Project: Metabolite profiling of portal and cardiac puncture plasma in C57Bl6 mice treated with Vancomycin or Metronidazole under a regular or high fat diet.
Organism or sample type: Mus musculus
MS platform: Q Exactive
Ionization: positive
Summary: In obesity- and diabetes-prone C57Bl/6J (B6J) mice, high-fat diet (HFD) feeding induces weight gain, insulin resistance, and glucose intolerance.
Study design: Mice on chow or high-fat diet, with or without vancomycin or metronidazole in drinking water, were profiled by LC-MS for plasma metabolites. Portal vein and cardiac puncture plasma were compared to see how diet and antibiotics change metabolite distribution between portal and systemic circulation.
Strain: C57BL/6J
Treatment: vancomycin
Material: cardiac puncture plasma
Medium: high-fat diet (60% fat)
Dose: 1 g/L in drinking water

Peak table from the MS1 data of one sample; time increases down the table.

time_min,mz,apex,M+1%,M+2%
1.59,463.128,4.7e5,29,22
1.59,363.250,4.5e5,28,-
1.59,393.203,3.7e5,25,-
1.59,532.275,2.9e5,-,-
1.59,745.510,2.8e5,55,-
1.59,392.285,2.5e5,-,-
1.60,638.304,1.1e6,-,-
1.60,656.333,6.1e5,-,-
1.60,144.981,4.3e5,-,-
1.60,297.080,3.8e5,17,-
1.60,146.979,2.8e5,-,-
1.60,480.154,2.2e5,41,27
1.60,190.070,1.7e5,-,-
1.60,377.226,5.6e5,23,-
1.60,405.370,2.9e5,-,-
1.60,474.376,2.4e5,-,-
1.61,420.329,6.6e5,24,-
1.61,475.376,4.2e5,31,-
1.61,469.363,2.7e5,32,-
1.61,403.230,3.3e5,20,-
1.61,172.114,2.2e6,10,-
1.61,558.396,5.0e5,-,-
1.61,353.118,4.4e5,-,-
1.61,431.349,3.5e5,32,-
1.61,397.292,3.3e5,-,-
1.61,130.060,3.2e5,-,-
1.61,460.360,3.0e5,-,-
1.61,461.396,2.7e5,32,-
1.61,447.381,2.6e5,30,-
1.61,407.349,2.0e5,-,-
1.61,788.280,1.8e5,54,-
1.62,432.329,1.7e6,26,-
1.62,415.303,1.4e6,22,-
1.62,204.086,5.4e5,-,-
1.62,281.245,4.9e5,23,-
1.62,446.345,3.9e5,-,-
1.62,572.412,2.5e5,-,-
1.62,437.285,1.9e5,-,-
1.62,150.054,4.2e5,-,-
1.62,345.254,2.5e5,-,-
1.62,600.443,1.8e5,-,-
1.63,718.467,1.3e6,43,10
1.63,149.023,8.7e5,10,-
1.63,556.271,6.5e5,31,-
1.63,430.313,6.3e5,-,-
1.63,544.382,3.5e5,31,-
1.63,251.045,3.4e5,-,-
1.63,413.287,3.3e5,22,-
1.63,502.334,3.3e5,-,-
1.63,205.085,2.6e5,-,-
1.63,401.287,2.5e5,-,-
1.63,220.135,2.3e5,-,-
1.63,532.381,2.3e5,44,-
1.63,222.096,2.2e5,-,-
1.63,506.236,1.5e6,31,6
1.63,182.080,1.1e6,11,-
1.63,299.256,8.5e5,17,-
1.63,404.298,6.9e5,23,-
1.63,337.141,6.4e5,15,-
1.63,279.230,5.8e5,25,-
1.63,512.283,5.5e5,25,-
1.63,227.199,4.7e5,18,-
1.63,418.314,3.4e5,-,-
1.63,790.524,3.2e5,39,-
1.63,477.391,2.8e5,41,-
1.63,516.350,2.6e5,34,-
1.63,469.386,2.2e5,-,-
1.63,207.173,2.2e5,-,-
1.63,313.141,2.0e5,-,-
1.63,467.370,1.7e5,-,-
1.63,518.402,1.7e5,-,-
1.64,343.151,8.3e5,20,-
1.64,279.157,8.3e5,-,-
1.64,199.168,5.0e5,15,-
1.64,704.452,3.8e5,39,-
1.64,387.271,3.3e5,-,-
1.64,668.250,3.3e5,-,-
1.64,360.178,3.2e5,29,-
1.64,446.368,2.8e5,-,-
1.64,489.208,2.7e5,-,-
1.64,618.416,2.2e5,38,-
1.64,490.371,2.2e5,-,-
1.64,467.225,1.8e5,-,-
1.64,163.074,1.7e6,11,-
1.64,776.508,1.3e6,41,12
1.64,690.436,9.6e5,45,11
1.64,116.052,6.8e5,-,-
1.64,289.235,3.3e5,-,-
1.64,604.402,3.0e5,38,-
1.64,373.256,2.8e5,-,-
1.64,171.137,2.7e5,-,-
1.64,576.371,2.6e5,40,-
1.64,402.281,2.1e5,-,-
1.64,353.136,2.1e5,-,-
1.64,416.297,2.0e5,-,-
1.64,297.056,2.0e5,-,-
1.64,431.317,1.9e5,-,-
1.65,531.405,2.0e6,33,5
1.65,321.164,7.8e5,16,-
1.65,164.033,5.1e5,-,-
1.65,341.350,3.2e5,26,-
1.65,414.225,2.5e5,-,-
1.65,459.380,1.9e5,-,-
1.65,156.137,1.8e5,-,-
1.65,446.236,1.7e5,-,-
1.65,330.261,4.5e5,18,-
1.65,390.282,4.0e5,-,-
1.65,225.183,3.1e5,-,-
1.65,590.386,3.0e5,-,-
1.65,358.292,2.9e5,35,-
1.65,251.199,2.9e5,-,-
1.65,518.367,2.8e5,-,-
1.65,762.492,2.6e5,52,-
1.65,504.277,2.4e5,-,-
1.65,443.309,2.3e5,-,-
1.65,269.246,2.2e5,-,-
1.65,604.438,2.2e5,-,-
1.65,376.267,2.2e5,-,-
1.65,519.402,2.1e5,-,-
1.65,491.371,1.9e5,-,-
1.65,271.225,1.8e5,-,-
1.65,461.360,1.7e5,-,-
1.65,223.168,8.8e5,16,-
1.65,445.365,7.8e5,-,-
1.65,676.420,6.5e5,40,-
1.65,446.307,6.5e5,32,-
1.65,662.406,6.3e5,36,-
1.65,297.240,4.8e5,-,-
1.65,442.168,4.1e5,28,-
1.65,504.350,3.7e5,35,-
1.65,578.256,3.5e5,42,-
1.65,184.096,3.4e5,-,-
1.65,648.390,3.2e5,46,-
1.65,359.240,2.9e5,-,-
1.65,269.098,2.9e5,-,-
1.65,748.477,2.8e5,48,-
1.65,419.240,2.2e5,-,-
1.65,521.417,2.0e5,-,-
1.65,250.986,1.9e5,-,-
1.66,264.052,4.0e5,-,-
1.66,144.981,4.0e5,-,-
1.66,476.355,2.5e5,-,-
1.66,149.059,1.8e5,-,-
1.66,327.229,1.7e5,-,-
1.66,221.152,7.4e5,15,-
1.66,303.229,6.6e5,20,-
1.66,385.344,4.2e5,30,-
1.66,463.375,2.2e5,-,-
1.66,734.271,2.2e5,-,-
1.67,436.339,2.6e5,36,-
1.67,455.297,1.9e5,-,-
1.67,263.126,1.8e5,-,-
1.67,666.613,9.4e5,56,14
1.67,473.308,8.2e5,23,-
1.67,692.619,5.3e5,18,-
1.67,165.090,4.4e5,-,-
1.67,634.375,3.0e5,38,-
1.67,590.422,2.5e5,-,-
1.67,559.380,2.2e5,-,-
1.67,495.290,1.7e5,-,-
1.68,219.209,2.0e5,-,-
1.68,481.274,1.8e5,-,-
1.68,459.292,1.0e6,-,-
1.68,441.282,2.7e5,-,-
1.68,545.365,2.5e5,-,-
1.69,467.258,1.9e6,28,-
1.69,490.334,1.4e6,29,-
1.69,476.319,1.3e6,30,-
1.69,502.241,1.1e6,-,-
1.69,223.987,7.0e5,-,-
1.69,161.132,5.7e5,-,-
1.69,394.223,5.3e5,-,-
1.69,135.116,4.9e5,-,-
1.69,563.394,3.5e5,-,-
1.69,243.209,3.2e5,-,-
1.69,175.147,3.2e5,-,-
1.69,285.092,3.1e5,-,-
1.69,614.239,3.0e5,-,-
1.69,121.100,2.6e5,-,-
1.69,189.163,2.1e5,-,-
1.69,92.336,2.0e5,-,-
1.69,257.224,2.0e5,-,-
1.69,203.178,1.9e5,-,-
1.69,576.406,1.5e6,31,8
1.69,147.116,2.5e5,-,-
1.69,149.132,2.4e5,-,-
1.70,391.282,2.4e6,28,-
1.70,553.332,2.2e6,31,6
1.70,355.261,3.7e5,31,-
1.70,569.305,1.8e5,-,-
1.70,513.339,1.8e6,34,-
1.70,373.271,1.5e6,24,-
1.70,562.391,9.5e5,-,-
1.70,499.323,6.3e5,-,-
1.70,453.243,3.5e5,-,-
1.70,418.276,2.8e5,-,-
1.70,634.447,2.8e5,-,-
1.70,335.234,2.8e5,-,-
1.70,313.319,2.7e5,-,-
1.70,180.101,2.5e5,-,-
1.70,478.202,1.9e5,-,-
1.70,359.157,1.8e5,-,-
1.71,517.334,1.1e6,-,-
1.71,413.250,8.4e5,26,-
1.71,539.316,4.5e5,-,-
1.71,620.359,4.5e5,41,-
1.71,393.283,3.1e5,-,-
1.71,271.204,2.3e5,-,-
1.71,415.318,2.0e5,-,-
1.71,354.261,1.9e5,-,-
1.71,132.530,1.7e5,-,-
1.71,488.319,9.8e5,30,-
1.71,325.250,3.7e5,-,-
1.71,348.235,2.4e5,-,-
1.71,440.231,2.2e5,-,-
1.71,551.385,1.9e5,-,-
1.71,409.328,1.7e5,-,-
1.72,646.535,1.2e6,47,18
1.72,449.146,5.6e5,33,-
1.72,458.271,5.4e5,-,-
1.72,522.236,4.8e5,-,-
1.72,611.498,3.4e5,-,-
1.72,277.126,2.1e6,15,-
1.72,399.235,1.6e6,18,-
1.72,474.303,8.6e5,-,-
1.72,317.193,7.2e5,-,-
1.72,334.220,6.5e5,-,-
1.72,203.090,5.3e5,-,-
1.72,157.049,3.7e5,-,-
1.72,345.225,3.6e5,-,-
1.72,413.214,3.3e5,-,-
1.72,362.251,3.1e5,-,-
1.72,219.194,2.8e5,-,-
1.72,502.261,2.4e5,-,-
1.72,606.344,2.3e5,-,-
1.72,671.266,1.8e5,-,-
1.72,541.275,1.8e5,-,-
1.73,448.324,5.1e5,32,-
1.73,399.271,3.7e5,-,-
1.73,546.361,1.9e5,-,-
1.73,236.220,1.7e5,-,-
1.73,285.288,6.7e5,21,-
1.73,606.417,5.0e5,30,-
1.73,430.239,3.9e5,-,-
1.73,331.245,3.6e5,-,-
1.73,331.209,3.1e5,-,-
1.73,183.148,2.6e5,-,-
1.74,489.303,2.6e6,24,-
1.74,648.624,1.8e6,47,-
1.74,511.285,1.2e6,31,-
1.74,385.219,9.6e5,21,-
1.74,439.227,8.7e5,-,-
1.74,650.640,6.6e5,59,-
1.74,425.212,6.1e5,-,-
1.74,371.204,4.9e5,-,-
1.74,294.153,4.8e5,-,-
1.74,636.624,4.4e5,45,-
1.74,471.292,2.2e6,25,-
1.74,465.243,6.0e5,31,-
1.74,630.613,4.5e5,54,-
1.74,274.199,4.3e5,-,-
1.74,437.212,4.1e5,-,-
1.74,306.189,4.0e5,-,-
1.74,518.332,4.0e5,31,-
1.74,451.227,3.6e5,-,-
1.74,320.204,2.0e5,-,-
1.74,390.246,1.7e5,-,-
1.75,497.269,1.9e6,26,-
1.75,317.230,1.1e6,18,-
1.75,329.147,9.2e5,-,-
1.75,431.297,7.7e5,-,-
1.75,411.196,6.5e5,28,-
1.75,313.235,6.1e5,19,-
1.75,646.608,3.1e5,54,-
1.75,634.608,2.6e5,58,-
1.75,129.090,2.1e5,-,-
1.75,655.271,2.1e5,-,-
1.75,238.179,2.0e5,-,-
1.75,374.251,1.7e5,-,-
1.75,632.628,1.7e5,-,-
1.75,392.225,1.8e6,24,-
1.75,622.608,1.1e6,51,-
1.75,256.189,1.1e6,-,-
1.75,302.230,9.1e5,-,-
1.75,299.219,8.3e5,19,-
1.75,420.293,8.3e5,31,-
1.75,385.256,6.1e5,-,-
1.75,620.593,5.0e5,51,-
1.75,388.157,4.9e5,-,-
1.75,211.108,4.8e5,-,-
1.75,604.599,4.3e5,41,-
1.75,265.102,3.8e5,-,-
1.75,407.281,2.6e5,-,-
1.75,361.239,2.3e5,-,-
1.75,578.386,2.1e5,-,-
1.75,602.583,1.7e5,-,-
1.75,87.044,1.9e6,-,-
1.75,222.169,1.8e6,10,-
1.75,375.199,1.0e6,23,-
1.75,218.137,6.6e5,-,-
1.75,403.266,5.9e5,-,-
1.75,401.339,3.2e5,-,-
1.75,397.181,3.2e5,-,-
1.75,98.984,2.6e5,-,-
1.75,357.188,2.4e5,-,-
1.75,343.126,2.2e5,-,-
1.75,608.594,2.0e5,-,-
1.75,372.280,1.8e5,-,-
1.76,594.578,3.8e5,40,-
1.76,174.148,3.1e5,-,-
1.76,425.249,3.1e5,-,-
1.76,411.234,2.8e5,-,-
1.76,236.111,2.3e5,-,-
1.76,405.163,2.2e5,-,-
1.76,418.240,2.5e6,22,-
1.76,432.189,2.1e6,29,-
1.76,406.277,1.3e6,-,-
1.76,483.253,1.2e6,-,-
1.76,378.209,1.1e6,18,-
1.76,371.240,1.0e6,20,-
1.76,156.137,9.5e5,-,-
1.76,389.251,6.8e5,-,-
1.76,279.111,5.9e5,-,-
1.76,346.220,5.3e5,-,-
1.76,325.197,4.3e5,-,-
1.76,315.132,4.0e5,-,-
1.76,267.194,3.7e5,-,-
1.76,508.205,3.2e5,-,-
1.76,341.230,3.1e5,-,-
1.76,139.111,3.0e5,-,-
1.76,210.111,2.7e5,-,-
1.76,269.209,2.4e5,-,-
1.76,217.142,2.1e5,-,-
1.76,159.064,1.9e5,-,-
1.77,404.224,2.5e6,22,-
1.77,447.256,1.7e6,20,-
1.77,360.235,1.1e6,-,-
1.77,417.282,1.1e6,22,-
1.77,389.286,8.6e5,24,-
1.77,350.215,8.0e5,-,-
1.77,371.276,7.2e5,-,-
1.77,392.261,6.7e5,-,-
1.77,361.183,6.5e5,-,-
1.77,228.158,5.1e5,-,-
1.77,375.235,5.0e5,-,-
1.77,246.168,4.8e5,-,-
1.77,364.230,4.5e5,-,-
1.77,327.214,4.1e5,-,-
1.77,193.121,3.4e5,-,-
1.77,332.204,3.4e5,-,-
1.77,295.188,3.4e5,-,-
1.77,306.225,3.4e5,-,-
1.77,419.178,3.2e5,-,-
1.77,253.178,3.2e5,-,-
1.77,242.174,2.8e5,-,-
1.77,249.147,2.3e5,-,-
1.77,157.121,2.3e5,-,-
1.77,347.167,2.1e5,-,-
1.77,265.178,2.0e5,-,-
1.77,281.209,1.9e5,-,-
1.77,102.091,1.9e5,-,-
1.77,334.256,1.9e5,-,-
1.77,560.229,1.9e5,-,-
1.77,288.215,1.9e5,-,-
1.77,152.106,1.7e5,-,-
1.77,417.333,1.7e5,-,-
1.77,316.209,1.7e5,-,-
1.77,357.225,6.0e5,-,-
1.77,273.204,6.0e5,-,-
1.77,144.981,4.5e5,-,-
1.77,631.235,3.7e5,-,-
1.77,195.137,3.4e5,-,-
1.77,318.189,3.4e5,-,-
1.77,178.085,2.9e5,-,-
1.77,203.127,2.8e5,-,-
1.77,210.148,2.6e5,-,-
1.77,339.213,2.2e5,-,-
1.77,330.150,2.0e5,-,-
1.77,272.184,2.0e5,-,-
1.77,657.285,1.8e5,-,-
1.77,383.203,1.7e5,-,-
1.78,241.178,1.9e6,14,-
1.78,469.238,1.2e6,-,-
1.78,375.271,8.5e5,21,-
1.78,258.169,4.0e5,-,-
1.78,666.635,3.8e5,-,-
1.78,304.173,3.1e5,-,-
1.78,387.152,2.3e5,-,-
1.78,123.116,1.9e5,-,-
1.78,415.229,2.0e6,20,-
1.78,357.261,1.0e6,19,-
1.78,276.215,9.5e5,22,-
1.78,641.255,7.6e5,40,-
1.78,320.241,7.2e5,-,-
1.78,311.181,5.1e5,-,-
1.78,364.194,4.2e5,-,-
1.78,143.106,4.1e5,-,-
1.78,423.211,2.6e5,-,-
1.78,510.221,2.6e5,-,-
1.78,566.546,2.5e5,-,-
